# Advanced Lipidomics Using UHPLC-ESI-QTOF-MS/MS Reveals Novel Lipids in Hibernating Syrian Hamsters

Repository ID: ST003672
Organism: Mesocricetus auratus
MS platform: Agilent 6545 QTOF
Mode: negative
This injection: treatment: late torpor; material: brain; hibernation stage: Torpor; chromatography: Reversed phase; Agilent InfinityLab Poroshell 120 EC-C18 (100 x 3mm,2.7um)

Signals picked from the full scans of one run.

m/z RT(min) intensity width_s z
738.496 5.02 9.8e2 7 -
594.509 5.03 7.9e3 7 1
641.510 5.03 5.8e3 6 1
630.486 5.03 4.7e3 7 1
664.529 5.03 3.2e3 8 1
1156.019 5.03 2.5e3 4 2
614.490 5.03 1.9e3 9 1
766.475 5.03 1.7e3 5 1
131.034 5.03 1.7e3 21 -
578.514 5.03 1.6e3 7 1
1167.009 5.03 1.4e3 5 2
692.507 5.03 1.3e3 7 -
726.467 5.03 1.1e3 6 -
479.371 5.04 3.2e3 5 1
904.617 5.04 2.9e3 4 1
663.527 5.04 1.4e3 8 -
576.499 5.04 1.3e3 6 -
918.595 5.07 1.2e3 19 -
641.570 5.07 2.3e3 4 1
451.337 5.07 1.4e3 3 1
447.293 5.07 1.1e3 4 -
405.338 5.08 8.0e3 4 1
669.603 5.08 2.5e3 5 1
431.335 5.08 2.0e3 4 1
917.538 5.08 1.8e3 6 1
607.420 5.09 2.8e3 4 1
822.543 5.09 1.4e3 9 -
778.505 5.09 1.2e3 12 1
749.519 5.12 3.4e3 30 1
758.532 5.12 2.2e3 9 1
828.619 5.12 1.4e3 6 1
455.278 5.13 1.4e3 91 -
561.415 5.14 1.1e3 4 1
636.519 5.15 6.0e3 4 1
639.494 5.15 2.8e3 4 1
662.515 5.15 1.6e3 4 -
612.475 5.15 9.8e2 5 1
690.493 5.16 1.3e3 4 1
537.378 5.17 1.6e3 4 1
932.583 5.17 7.2e3 5 1
916.588 5.17 4.2e3 6 1
998.590 5.17 1.8e3 7 1
520.282 5.17 1.1e3 76 -
1014.586 5.18 3.6e3 5 1
1096.588 5.18 1.7e3 6 1
771.490 5.18 1.1e3 2 -
876.594 5.19 2.9e3 14 1
901.544 5.19 1.1e3 6 1
154.947 5.20 1.0e3 13 -
902.601 5.21 1.7e3 6 1
513.334 5.23 7.4e3 4 1
461.361 5.23 1.5e3 7 -
655.422 5.23 1.1e3 3 1
519.279 5.24 2.9e3 82 -
748.511 5.24 1.5e3 14 -
751.533 5.26 1.6e3 48 -
1516.835 5.26 1.1e3 4 1
776.526 5.26 1.0e3 21 -
860.599 5.27 2.5e3 11 1
1064.031 5.27 1.2e3 5 2
833.573 5.27 2.3e3 9 -
732.517 5.27 1.4e3 5 1
767.530 5.27 1.4e3 13 -
671.487 5.28 1.0e3 16 -
497.383 5.29 1.2e3 6 -
804.531 5.29 1.0e3 15 -
102.964 5.31 1.1e3 21 -
102.974 5.32 9.6e2 231 -
917.538 5.32 3.6e3 4 1
471.280 5.32 1.6e3 109 -
338.306 5.32 1.3e3 4 -
168.971 5.33 2.4e3 11 -
517.298 5.33 1.6e3 16 -
832.570 5.34 5.5e3 9 -
914.573 5.34 1.2e3 10 1
774.527 5.35 3.9e3 15 1
1020.487 5.36 9.8e2 5 2
949.476 5.37 2.3e3 4 2
858.583 5.37 9.6e2 24 -
758.533 5.37 4.4e3 11 1
938.484 5.37 4.3e3 5 2
840.537 5.37 1.0e3 15 -
752.494 5.39 2.5e3 16 1
754.508 5.40 2.2e3 15 1
794.511 5.41 1.8e3 5 1
793.524 5.41 1.2e3 9 -
771.506 5.41 1.2e3 23 1
657.430 5.41 1.2e3 5 1
571.413 5.42 3.2e3 3 1
1542.850 5.42 2.3e3 4 1
634.409 5.42 1.4e3 5 1
1062.966 5.42 1.3e3 5 -
425.363 5.42 5.0e3 47 -
1040.482 5.42 2.0e3 10 2
397.367 5.42 1.1e3 37 -
800.933 5.42 9.6e2 5 2
470.278 5.44 4.7e3 125 -
1062.466 5.44 1.3e3 6 -
405.285 5.44 9.7e2 27 -
636.519 5.45 1.6e3 4 1
639.494 5.45 1.1e3 6 1
901.543 5.47 1.8e3 5 1
872.566 5.47 1.1e3 6 1
597.430 5.47 2.8e3 4 1
660.425 5.47 1.5e3 5 1
683.446 5.47 1.0e3 6 1
742.537 5.49 2.3e3 6 1
756.518 5.49 1.7e3 14 1
187.097 5.49 1.6e3 47 -
1021.464 5.49 1.3e3 6 -
905.626 5.49 1.0e3 7 -
969.471 5.50 3.7e3 5 2
1051.975 5.50 2.4e3 10 -
115.920 5.50 2.2e3 37 -
939.464 5.50 1.5e3 5 1
426.366 5.50 1.4e3 47 -
1223.976 5.50 9.7e2 5 3
941.003 5.51 4.7e3 168 -
999.481 5.51 4.3e3 10 2
1010.472 5.51 3.2e3 5 2
101.933 5.51 2.8e3 48 -
116.928 5.51 2.5e3 145 -
902.602 5.51 1.3e3 4 1
988.454 5.51 1.1e3 4 -
904.617 5.51 1.0e3 7 -
101.060 5.51 1.0e3 28 -
1021.964 5.51 1.5e3 6 1
981.465 5.51 1.0e3 5 -
127.054 5.52 3.3e3 137 -
1051.474 5.52 2.1e3 10 1
171.065 5.52 2.0e3 47 -
899.527 5.52 1.7e3 4 1
185.081 5.52 1.2e3 21 -
482.298 5.53 1.4e3 120 -
497.339 5.54 1.1e3 5 -
820.524 5.55 7.4e3 5 1
832.569 5.55 2.4e3 7 -
376.285 5.55 1.5e3 5 -
145.050 5.55 9.9e2 23 -
512.352 5.56 1.3e3 19 -
459.368 5.57 2.7e3 5 1
485.384 5.61 2.2e3 5 1
517.297 5.61 1.2e3 16 -
375.325 5.61 1.2e3 5 -
878.611 5.65 1.7e3 11 1
735.916 5.65 1.3e3 4 -
775.914 5.66 1.4e3 5 2
734.913 5.66 3.3e3 4 2
442.389 5.67 1.3e3 4 1
798.528 5.68 4.6e3 5 1
396.316 5.69 1.2e3 16 -
126.058 5.70 1.1e3 15 -
468.406 5.73 2.2e3 5 1
782.533 5.73 2.0e3 6 1
1098.047 5.74 3.4e3 5 -
439.378 5.74 3.0e3 53 -
862.616 5.74 1.5e3 6 -
1109.038 5.75 2.5e3 5 2
477.357 5.75 1.4e3 5 -
1150.039 5.75 1.3e3 5 2
180.974 5.75 1.3e3 42 -
1098.549 5.76 3.5e3 5 2
742.537 5.77 2.3e3 7 1
445.367 5.78 1.1e3 4 1
499.378 5.79 1.4e3 5 1
881.517 5.83 6.8e3 5 1
1077.041 5.84 5.2e3 6 2
1129.034 5.84 2.0e3 6 2
918.486 5.84 1.2e3 5 2
440.381 5.84 1.1e3 54 -
1088.033 5.85 3.7e3 6 2
807.503 5.85 2.1e3 5 1
856.650 5.86 4.2e3 12 -
892.626 5.86 1.3e3 12 1
638.535 5.86 3.0e3 6 1
641.509 5.86 1.6e3 5 1
919.646 5.86 1.3e3 8 1
857.654 5.88 2.1e3 12 1
780.527 5.89 2.8e3 5 1
733.548 5.89 1.7e3 6 1
411.383 5.89 1.2e3 28 -
816.520 5.89 1.2e3 5 1
799.531 5.89 1.1e3 8 -
473.385 5.90 3.1e3 4 1
798.528 5.92 1.8e3 8 -
168.971 5.95 3.2e3 34 -
167.975 5.96 9.8e2 17 -
833.517 5.96 2.3e3 16 1
417.333 5.99 3.9e3 6 1
939.520 6.00 5.1e3 5 1
1021.523 6.01 3.0e3 5 1
793.505 6.01 2.6e3 5 -
1103.526 6.01 1.4e3 5 1
790.502 6.02 2.3e3 5 1
904.620 6.02 1.3e3 8 1
391.357 6.02 9.8e2 5 -
566.478 6.04 4.4e3 5 1
792.526 6.04 1.8e3 6 -
569.452 6.04 1.5e3 5 1
794.507 6.04 1.3e3 6 1
